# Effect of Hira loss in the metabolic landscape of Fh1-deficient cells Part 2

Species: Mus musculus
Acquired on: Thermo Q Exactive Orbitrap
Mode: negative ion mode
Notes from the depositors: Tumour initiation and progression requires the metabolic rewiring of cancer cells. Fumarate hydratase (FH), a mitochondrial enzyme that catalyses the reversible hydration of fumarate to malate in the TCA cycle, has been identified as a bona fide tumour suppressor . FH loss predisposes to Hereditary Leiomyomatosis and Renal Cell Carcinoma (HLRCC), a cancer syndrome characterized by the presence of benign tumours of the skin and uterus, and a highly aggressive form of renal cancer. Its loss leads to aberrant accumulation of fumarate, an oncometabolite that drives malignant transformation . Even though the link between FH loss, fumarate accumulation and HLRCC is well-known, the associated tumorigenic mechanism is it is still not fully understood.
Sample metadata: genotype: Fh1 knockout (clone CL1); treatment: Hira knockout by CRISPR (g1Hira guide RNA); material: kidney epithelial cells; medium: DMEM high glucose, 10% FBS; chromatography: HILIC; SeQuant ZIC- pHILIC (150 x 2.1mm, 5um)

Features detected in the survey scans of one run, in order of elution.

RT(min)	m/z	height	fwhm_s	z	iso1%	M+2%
17.94	359.892	4.1e5	6	-	-	-
17.94	162.983	4.1e5	20	-	-	-
17.94	100.990	4.0e5	14	-	-	-
17.94	162.972	3.7e5	19	-	-	-
17.94	228.898	3.5e5	11	-	-	-
17.94	515.850	3.4e5	6	-	-	-
17.94	390.380	3.4e5	10	-	-	-
17.94	83.726	3.1e5	15	-	-	-
17.94	91.639	2.9e5	10	-	-	-
17.94	673.796	2.9e5	9	-	-	-
17.94	321.915	2.9e5	15	-	-	-
17.94	188.925	2.3e5	14	-	-	-
17.94	162.935	2.2e5	11	-	-	-
17.94	726.778	1.6e5	10	-	-	-
17.94	330.881	1.3e5	11	-	-	-
17.96	383.890	6.3e5	14	-	-	-
17.96	211.953	5.0e5	9	-	-	-
17.96	188.932	4.9e5	19	-	-	-
17.96	663.807	4.5e5	10	-	-	-
17.96	293.920	4.0e5	14	-	-	-
17.96	109.986	2.8e5	14	-	-	-
17.96	163.017	2.7e5	11	-	-	-
17.96	140.934	1.2e5	21	-	-	-
17.98	686.778	5.6e5	15	-	-	-
17.98	363.887	4.5e5	14	-	-	-
17.98	162.969	4.4e5	21	-	-	-
17.98	244.963	3.8e5	6	-	-	-
17.98	122.963	3.6e5	8	-	-	-
17.98	199.956	3.5e5	17	-	-	-
18.00	85.986	2.9e5	8	-	-	-
18.00	138.999	2.9e5	8	-	-	-
18.00	228.836	2.2e5	16	-	-	-
18.00	162.903	2.0e5	18	-	-	-
18.00	227.948	1.9e5	9	-	-	-
18.02	726.748	4.2e5	5	-	-	-
18.02	100.982	3.7e5	8	-	-	-
18.02	264.909	2.8e5	9	-	-	-
18.04	734.736	9.6e5	5	-	-	-
18.04	620.785	9.3e5	6	-	-	-
18.04	668.764	6.3e5	5	-	-	-
18.04	567.802	6.0e5	6	-	-	-
18.04	673.767	4.7e5	4	-	-	-
18.04	461.838	4.6e5	5	-	-	-
18.04	640.779	3.7e5	4	-	-	-
18.04	409.357	3.1e5	5	-	-	-
18.04	100.989	2.9e5	9	-	-	-
18.04	158.944	2.5e5	8	-	-	-
18.04	376.371	2.1e5	6	-	-	-
18.04	505.827	1.4e5	5	-	-	-
18.06	394.861	1.0e6	6	-	-	-
18.06	383.857	8.1e5	5	-	-	-
18.06	359.871	6.0e5	6	-	-	-
18.06	302.891	4.2e5	11	-	-	-
18.06	606.790	3.7e5	6	-	-	-
18.06	524.806	2.8e5	5	-	-	-
18.09	578.774	1.1e6	6	-	-	-
18.09	424.830	9.3e5	6	-	-	-
18.09	372.878	9.1e5	8	-	-	-
18.09	284.899	7.0e5	8	-	-	-
18.09	856.675	6.8e5	5	-	-	-
18.09	293.899	6.3e5	8	-	-	-
18.09	73.030	5.8e5	40	-	-	-
18.09	371.847	5.4e5	5	-	-	-
18.09	328.889	5.4e5	8	-	-	-
18.09	540.779	4.4e5	4	-	-	-
18.09	326.909	4.4e5	8	-	-	-
18.09	392.881	4.3e5	6	-	-	-
18.09	622.764	3.4e5	5	-	-	-
18.09	378.866	2.6e5	6	-	-	-
18.11	660.720	7.8e5	5	-	-	-
18.11	594.747	6.6e5	6	-	-	-
18.11	286.917	6.5e5	6	-	-	-
18.11	187.934	5.8e5	9	-	-	-
18.11	220.945	5.5e5	8	-	-	-
18.11	766.684	5.1e5	5	-	-	-
18.11	272.901	4.7e5	8	-	-	-
18.11	556.752	4.5e5	5	-	-	-
18.11	472.834	4.2e5	8	-	-	-
18.11	474.807	4.2e5	5	-	-	-
18.11	253.906	3.7e5	8	-	-	-
18.11	638.738	3.6e5	4	-	-	-
18.11	206.929	3.6e5	8	-	-	-
18.11	379.834	3.4e5	5	-	-	-
18.11	518.798	2.7e5	4	-	-	-
18.11	342.883	2.5e5	8	-	-	-
18.11	312.894	2.4e5	8	-	-	-
18.11	494.817	2.1e5	5	-	-	-
18.11	300.873	1.5e5	6	-	-	-
18.11	137.024	9.9e4	5	-	-	-
18.13	388.852	1.1e6	8	-	-	-
18.13	410.834	1.1e6	6	-	-	-
18.13	161.957	9.8e5	13	-	-	-
18.13	222.924	9.1e5	10	-	-	-
18.13	180.932	8.9e5	10	-	-	-
18.13	266.914	8.5e5	10	-	-	-
18.13	676.694	4.7e5	5	-	-	-
18.13	180.952	4.5e5	15	-	-	-
18.13	344.862	4.4e5	9	-	-	-
18.13	375.845	4.0e5	8	-	-	-
18.13	610.721	3.9e5	5	-	-	-
18.13	440.803	3.6e5	5	-	-	-
18.13	309.873	3.5e5	8	-	-	-
18.13	654.712	3.3e5	6	-	-	-
18.13	798.631	3.2e5	4	-	-	-
18.13	534.771	3.1e5	6	-	-	-
18.13	490.781	2.7e5	6	-	-	-
18.13	814.605	2.6e5	6	-	-	-
18.13	510.791	2.2e5	8	-	-	-
18.13	390.851	1.9e5	9	-	-	-
18.13	328.868	1.7e5	8	-	-	-
18.13	412.833	1.5e5	6	-	-	-
18.13	198.963	1.5e5	18	-	-	-
18.13	710.701	1.4e5	4	-	-	-
18.13	180.938	1.2e5	10	-	-	-
18.13	158.950	1.0e5	6	-	-	-
18.13	776.652	1.0e5	5	-	-	-
18.15	570.729	1.1e6	8	-	-	-
18.15	504.757	7.6e5	8	-	-	-
18.15	97.984	6.2e5	16	-	-	-
18.15	488.809	5.8e5	9	-	-	-
18.15	306.868	5.5e5	9	-	-	-
18.15	244.932	4.9e5	13	-	-	-
18.15	360.836	3.8e5	9	-	-	-
18.15	406.824	3.8e5	9	-	-	-
18.15	526.764	3.8e5	9	-	-	-
18.15	269.880	3.7e5	8	-	-	-
18.15	550.745	3.3e5	8	-	-	-
18.15	572.727	3.3e5	8	-	-	-
18.15	428.806	3.2e5	6	-	-	-
18.15	166.936	3.2e5	11	-	-	-
18.15	588.702	3.2e5	5	-	-	-
18.15	692.667	3.1e5	6	-	-	-
18.15	506.754	3.1e5	6	-	-	-
18.15	288.875	2.9e5	9	-	-	-
18.15	632.730	2.9e5	5	-	-	-
18.15	366.870	2.7e5	10	-	-	-
18.15	626.695	2.6e5	6	-	-	-
18.15	670.685	2.6e5	8	-	-	-
18.15	93.001	2.4e5	192	-	-	-
18.15	116.955	2.1e5	5	-	-	-
18.15	830.579	2.0e5	5	-	-	-
18.15	391.819	1.9e5	8	-	-	-
18.15	116.965	1.9e5	4	-	-	-
18.15	222.903	1.5e5	11	-	-	-
18.15	116.946	1.5e5	11	-	-	-
18.15	808.598	1.4e5	6	-	-	-
18.15	236.919	1.3e5	9	-	-	-
18.15	116.972	1.1e5	14	-	-	-
18.17	141.974	1.0e6	14	-	-	-
18.17	564.721	9.5e5	9	-	-	-
18.17	586.703	7.9e5	8	-	-	-
18.17	285.854	4.7e5	9	-	-	-
18.17	520.731	4.3e5	9	-	-	-
18.17	444.780	3.7e5	9	-	-	-
18.17	284.886	3.4e5	9	-	-	-
18.17	566.719	3.1e5	9	-	-	-
18.17	196.906	3.1e5	10	-	-	-
18.17	686.659	2.6e5	6	-	-	-
18.17	325.847	2.5e5	8	-	-	-
18.17	610.747	2.4e5	6	-	-	-
18.17	648.704	2.4e5	6	-	-	-
18.17	708.642	2.3e5	6	-	-	-
18.17	203.908	2.0e5	6	-	-	-
18.17	506.780	1.9e5	9	-	-	-
18.17	846.554	1.7e5	4	-	-	-
18.17	642.668	1.6e5	11	-	-	-
18.17	407.793	1.5e5	6	-	-	-
18.17	456.777	1.5e5	8	-	-	-
18.17	588.765	1.5e5	8	-	-	-
18.17	362.796	1.4e5	6	-	-	-
18.17	346.822	1.3e5	6	-	-	-
18.17	256.864	1.2e5	13	-	-	-
18.17	726.678	1.1e5	6	-	-	-
18.17	644.694	1.1e5	8	-	-	-
18.17	650.702	1.1e5	5	-	-	-
18.17	726.614	9.8e4	5	-	-	-
18.17	264.876	9.5e4	9	-	-	-
18.19	216.916	1.1e6	13	-	-	-
18.19	414.766	9.4e5	9	-	-	-
18.19	400.790	6.6e5	10	-	-	-
18.19	482.736	6.3e5	9	-	-	-
18.19	177.931	6.1e5	13	-	-	-
18.19	254.872	6.1e5	10	-	-	-
18.19	504.783	5.9e5	10	-	-	-
18.19	238.898	5.8e5	10	-	-	-
18.19	520.756	5.5e5	8	-	-	-
18.19	382.844	5.2e5	11	-	-	-
18.19	156.913	5.0e5	11	-	-	-
18.19	580.695	4.9e5	10	-	-	-
18.19	602.677	4.5e5	9	-	-	-
18.19	398.818	4.3e5	10	-	-	-
18.19	542.739	4.2e5	9	-	-	-
18.19	74.968	4.2e5	14	-	-	-
18.19	582.693	3.5e5	9	-	-	-
18.19	626.721	2.5e5	6	-	-	-
18.19	604.739	2.2e5	9	-	-	-
18.19	536.705	2.1e5	9	-	-	-
18.19	642.695	2.1e5	8	-	-	-
18.19	522.728	2.0e5	6	-	-	-
18.19	218.914	1.9e5	11	-	-	-
18.19	702.633	1.9e5	8	-	-	-
18.19	522.754	1.9e5	8	-	-	-
18.19	242.895	1.8e5	10	-	-	-
18.19	172.926	1.8e5	10	-	-	-
18.19	144.954	1.6e5	15	-	-	-
18.19	224.884	1.5e5	10	-	-	-
18.19	256.870	1.5e5	9	-	-	-
18.19	384.843	1.4e5	6	-	-	-
18.19	174.918	1.4e5	16	-	-	-
18.19	158.970	1.3e5	13	-	-	-
18.19	123.981	1.3e5	13	-	-	-
18.19	538.702	1.3e5	5	-	-	-
18.19	360.863	1.2e5	6	-	-	-
18.19	688.658	1.1e5	5	-	-	-
18.19	137.996	1.1e5	11	-	-	-
18.19	628.719	1.1e5	6	-	-	-
18.19	560.710	1.0e5	5	-	-	-
18.19	179.930	9.6e4	10	-	-	-
18.19	538.729	9.4e4	6	-	-	-
18.19	240.896	8.9e4	7	-	-	-
18.21	458.756	9.2e5	8	-	-	-
18.21	436.774	7.7e5	9	-	-	-
18.21	338.816	7.5e5	9	-	-	-
18.21	374.774	7.1e5	9	-	-	-
18.21	119.002	6.5e5	15	-	-	-
18.21	294.826	5.2e5	9	-	-	-
18.21	496.712	5.2e5	9	-	-	-
18.21	300.860	3.5e5	10	-	-	-
18.21	460.754	3.1e5	8	-	-	-
18.21	416.765	2.7e5	9	-	-	-
18.21	240.858	2.4e5	9	-	-	-
18.21	498.710	2.4e5	9	-	-	-
18.21	664.678	2.1e5	8	-	-	-
18.21	183.965	2.1e5	14	-	-	-
18.21	558.713	1.8e5	9	-	-	-
18.21	114.980	1.8e5	14	-	-	-
18.21	376.810	1.8e5	8	-	-	-
18.21	210.882	1.7e5	9	-	-	-
18.21	536.729	1.6e5	8	-	-	-
18.21	318.864	1.5e5	11	-	-	-
18.21	498.775	1.5e5	6	-	-	-
18.21	620.649	1.4e5	8	-	-	-
18.21	680.652	1.3e5	6	-	-	-
18.21	141.980	1.2e5	6	-	-	-
18.21	430.740	1.2e5	9	-	-	-
18.21	93.019	1.1e5	10	-	-	-
18.21	98.948	9.4e4	10	-	-	-
18.23	85.030	4.8e5	24	-	-	-
18.23	438.772	2.8e5	8	-	-	-
18.23	196.926	2.6e5	13	-	-	-
18.23	376.772	2.4e5	8	-	-	-
18.23	618.651	2.1e5	9	-	-	-
18.23	262.904	1.9e5	11	-	-	-
18.23	474.730	1.8e5	9	-	-	-
18.23	596.668	1.8e5	9	-	-	-
18.23	400.816	1.3e5	8	-	-	-
18.23	666.676	1.2e5	10	-	-	-
18.23	280.850	1.1e5	9	-	-	-
18.23	272.838	9.7e4	6	-	-	-
18.23	476.728	9.6e4	6	-	-	-
18.25	116.956	1.9e5	14	-	-	-
18.25	96.989	1.6e5	5	-	-	-
18.27	134.926	1.1e5	14	-	-	-
18.32	80.012	8.7e5	4	-	-	-
18.32	94.981	8.6e5	56	-	-	-
18.38	80.012	8.1e5	15	-	-	-
18.46	554.755	1.9e5	17	-	-	-
18.46	106.041	1.7e5	6	-	-	-
18.49	432.816	5.2e5	22	1	11	13
18.51	85.030	4.4e5	13	-	-	-
18.51	87.009	3.7e5	15	-	-	-
18.53	94.993	4.6e5	22	-	-	-
18.53	660.719	9.8e4	15	-	-	-
18.55	472.809	2.0e5	20	-	-	-
18.55	538.781	1.9e5	20	-	-	-
18.55	516.799	1.2e5	18	-	-	-
18.55	424.830	1.1e5	18	-	-	-
18.55	644.745	9.2e4	19	-	-	-
18.59	102.064	4.0e5	73	-	-	-
18.59	116.929	2.8e5	11	-	-	-
18.63	522.807	1.4e5	21	-	-	-
18.66	84.009	4.7e5	9	-	-	-
18.66	386.847	1.0e5	43	-	-	-
18.70	87.009	4.0e5	12	-	-	-
18.72	280.882	1.3e5	39	-	-	-
18.74	116.929	3.6e5	10	-	-	-
18.74	346.855	1.1e5	48	-	-	-
18.81	240.890	1.2e5	59	-	-	-
18.85	94.993	6.7e5	19	-	-	-
18.87	87.009	3.6e5	10	-	-	-
18.89	73.030	4.5e5	12	-	-	-
18.91	84.009	4.6e5	15	-	-	-
18.96	95.986	2.7e5	6	-	-	-
18.96	194.906	2.0e5	25	-	-	-
18.98	206.950	9.7e5	5	-	-	-
18.98	80.012	8.7e5	5	-	-	-
18.98	140.978	8.6e5	4	-	-	-
18.98	89.025	8.2e5	17	-	-	-
18.98	182.931	8.2e5	4	-	-	-
18.98	506.832	7.8e5	5	-	-	-
18.98	456.835	7.1e5	5	-	-	-
18.98	272.922	7.0e5	5	-	-	-
18.98	347.886	6.8e5	9	-	-	-
18.98	138.942	6.5e5	4	-	-	-
18.98	312.915	6.1e5	5	-	-	-
18.98	522.807	6.0e5	5	-	-	-
18.98	612.797	5.9e5	9	-	-	-
18.98	355.873	4.9e5	7	-	-	-
18.98	408.855	4.5e5	6	-	-	-
18.98	628.771	4.0e5	4	-	-	-
18.98	375.869	4.0e5	5	-	-	-
18.98	202.953	3.3e5	8	-	-	-
18.98	288.896	3.2e5	5	-	-	-
18.98	270.943	2.7e5	8	-	-	-
18.98	500.826	2.7e5	9	-	-	-
18.98	96.988	2.6e5	10	-	-	-
18.98	200.942	2.4e5	4	-	-	-
18.98	206.911	2.2e5	5	-	-	-
18.98	105.936	2.0e5	5	-	-	-
18.98	538.781	1.9e5	5	-	-	-
18.98	246.904	1.8e5	5	-	-	-
18.98	124.002	1.5e5	4	-	-	-
18.98	312.875	1.5e5	5	-	-	-
18.98	103.999	1.3e5	23	-	-	-
18.98	117.929	1.3e5	6	-	-	-
18.98	101.989	9.1e4	8	-	-	-
19.04	87.009	3.8e5	6	-	-	-
19.04	146.966	1.2e5	46	-	-	-
19.11	94.981	7.5e5	200	-	-	-
19.11	94.993	7.3e5	15	-	-	-
19.11	264.908	1.7e5	87	-	-	-
19.13	73.030	4.7e5	13	-	-	-
19.13	330.881	1.1e5	67	-	-	-
19.17	87.009	3.8e5	6	-	-	-
19.19	85.030	4.8e5	12	-	-	-
19.24	116.929	4.5e5	17	-	-	-
19.24	370.873	1.0e5	53	-	-	-
19.26	144.975	3.4e5	24	-	-	-
19.28	94.993	8.5e5	10	-	-	-
19.28	224.916	2.8e5	100	-	-	-
19.30	84.009	4.0e5	5	-	-	-
19.30	158.944	2.3e5	249	-	-	-
19.30	180.958	1.1e5	149	-	-	-
19.30	246.930	1.0e5	106	-	-	-
19.32	73.030	4.7e5	9	1	7	-
19.34	94.993	9.0e5	8	-	-	-
19.34	89.025	8.2e5	36	-	-	-
19.37	78.959	1.1e5	105	-	-	-
19.39	85.030	4.5e5	8	-	-	-
19.41	338.989	9.8e4	159	-	-	-
19.47	116.929	4.4e5	6	-	-	-
19.54	266.929	1.3e5	167	-	-	-
19.64	87.009	3.9e5	19	-	-	-
19.67	116.929	4.0e5	19	-	-	-
19.69	94.993	9.9e5	18	-	-	-
19.71	73.030	5.0e5	21	-	-	-
19.73	142.051	9.6e4	119	-	-	-
19.79	87.009	3.8e5	5	-	-	-
19.82	73.030	4.5e5	6	-	-	-
19.86	222.915	1.1e5	163	-	-	-
19.88	89.025	8.4e5	27	-	-	-
19.90	116.929	5.4e5	13	-	-	-
19.90	143.916	4.9e5	5	-	-	-
19.90	84.009	4.3e5	58	-	-	-
19.90	116.960	2.8e5	5	-	-	-
19.90	99.926	2.0e5	5	-	-	-
19.90	416.842	1.0e5	11	-	-	-
19.90	160.949	1.0e5	6	-	-	-
19.90	118.952	9.4e4	227	-	-	-
19.92	102.064	3.9e5	41	-	-	-
19.94	85.030	4.5e5	23	-	-	-
20.01	73.030	4.8e5	15	-	-	-
20.09	116.929	3.4e5	18	-	-	-
20.16	73.030	4.8e5	9	-	-	-
20.18	87.009	4.3e5	29	-	-	-
20.22	85.030	4.3e5	5	-	-	-
20.22	142.051	9.5e4	32	-	-	-
20.26	134.986	1.0e5	152	-	-	-
20.26	78.959	9.1e4	10	-	-	-
20.30	114.952	9.8e4	119	-	-	-
20.33	120.972	2.2e5	176	-	-	-
20.37	83.025	1.5e5	20	-	-	-
20.41	200.958	1.5e5	176	-	-	-
20.43	156.949	9.7e4	110	-	-	-
20.48	100.986	5.1e5	10	-	-	-
20.48	84.009	3.7e5	14	-	-	-
20.50	73.030	4.6e5	24	-	-	-
20.52	94.993	1.2e6	93	-	-	-
20.52	102.064	3.8e5	22	-	-	-
20.54	90.971	3.2e5	156	-	-	-
20.56	84.009	3.7e5	11	-	-	-
20.58	191.020	2.8e5	90	-	-	-
20.60	102.056	3.0e5	328	-	-	-
20.62	101.024	3.8e5	169	-	-	-
20.65	87.009	4.2e5	13	-	-	-
20.69	100.986	7.8e5	9	-	-	-
20.71	73.030	4.3e5	5	1	6	-
20.77	87.009	4.4e5	9	-	-	-
20.77	142.051	9.0e4	13	-	-	-
20.79	100.986	5.5e5	10	-	-	-
